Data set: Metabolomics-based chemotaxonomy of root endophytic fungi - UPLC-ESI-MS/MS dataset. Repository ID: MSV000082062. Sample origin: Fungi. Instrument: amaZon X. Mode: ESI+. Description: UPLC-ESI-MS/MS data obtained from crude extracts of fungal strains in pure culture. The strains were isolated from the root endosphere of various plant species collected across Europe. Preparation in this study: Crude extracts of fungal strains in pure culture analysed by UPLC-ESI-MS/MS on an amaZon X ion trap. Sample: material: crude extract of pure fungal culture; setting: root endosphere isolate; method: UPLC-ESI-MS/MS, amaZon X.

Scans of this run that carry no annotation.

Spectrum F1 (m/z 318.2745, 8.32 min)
strong (>30%): 300.1445 282.1681
medium (5-30%): 301.1409 283.1280 265.1583
weak (<5%): 270.2219

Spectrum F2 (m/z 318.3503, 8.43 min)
strong (>30%): 300.1246 282.1982
medium (5-30%): 298.1544 283.1236 297.8968 252.1216 236.9912 301.2446 300.9597 281.0216 270.1152 261.0219 264.1662 208.9589
weak (<5%): 105.9902 265.2742

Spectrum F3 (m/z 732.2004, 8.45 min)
strong (>30%): 318.1641 712.3757 713.3862 415.0659 714.3369
medium (5-30%): 316.1183 298.1519 294.9498 695.3943 694.2286 712.9788 402.8921 432.1699 694.5526 590.0538 436.9509 619.0981 404.9919 677.3037 598.1556 419.0182 312.0675

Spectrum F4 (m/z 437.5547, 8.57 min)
strong (>30%): 419.0999 276.9547 294.9471 302.9481 409.0520 417.1479
medium (5-30%): 297.0114 278.9865 227.0403 420.1089 252.9998 307.0193 421.0584 277.9788 295.9548 248.9762 401.1050 272.9735 418.0504 347.1092 251.0229 399.0862

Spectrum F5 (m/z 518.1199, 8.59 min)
strong (>30%): 499.1422 500.1705 481.1452
medium (5-30%): 501.1787 404.9951 183.9582 482.1421 498.1655 439.1559 386.9978
weak (<5%): 403.0065 389.0181

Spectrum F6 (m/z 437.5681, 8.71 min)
strong (>30%): 419.0919 302.9571
medium (5-30%): 420.0935 401.0727 409.0603 321.0820 261.0075 391.1273 312.8787 176.9279 303.1878 348.9814 364.0403 187.0411 335.0042 392.0181 258.9852 220.9595 421.1340 367.0372 303.9392 402.0660

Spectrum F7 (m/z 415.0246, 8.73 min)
strong (>30%): 119.0607
medium (5-30%): 397.0279 133.0202 294.9643 395.0704 278.9978 301.0872 150.9731 276.8949 300.9061 271.0728 396.1428 378.1314 377.1158 120.0173 161.1714 354.0116 273.9283
weak (<5%): 398.0248 229.0614 299.1188 247.0319

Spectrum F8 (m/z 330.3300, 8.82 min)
strong (>30%): 294.1230 312.2350 313.2537 312.0222
medium (5-30%): 295.1108 282.9279 204.9904 219.9903 276.9586 109.0515 161.0518 247.1459 294.3487 297.0173
weak (<5%): 213.0172 222.0168 284.1420

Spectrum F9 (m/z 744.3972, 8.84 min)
strong (>30%): 330.2775 724.3323 726.3338 725.2026 727.3511 725.4993 601.3400 707.2717 708.3821 571.3500 706.3028 724.6001
medium (5-30%): 488.1096 601.5344 603.2250 662.3624 726.4770 508.2325 602.3877 709.4285 699.2031 455.0554

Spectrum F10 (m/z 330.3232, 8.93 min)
strong (>30%): 313.0396
medium (5-30%): 294.9931 187.1049 160.9961 183.0218 270.9592 203.0529 285.1779 200.9906 146.8962 310.9842 179.1151 176.9594 119.9594 191.1324 227.1466 254.9946 159.0219 259.0844 286.9591 170.8033 303.8967

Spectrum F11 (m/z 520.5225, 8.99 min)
strong (>30%): 183.9951 502.2295
medium (5-30%): 503.2069 184.9542

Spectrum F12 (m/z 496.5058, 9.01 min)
strong (>30%): 478.1939 479.2222
medium (5-30%): 371.0424 477.2365 236.0226 144.0652 237.0774
weak (<5%): 480.1067 476.1844
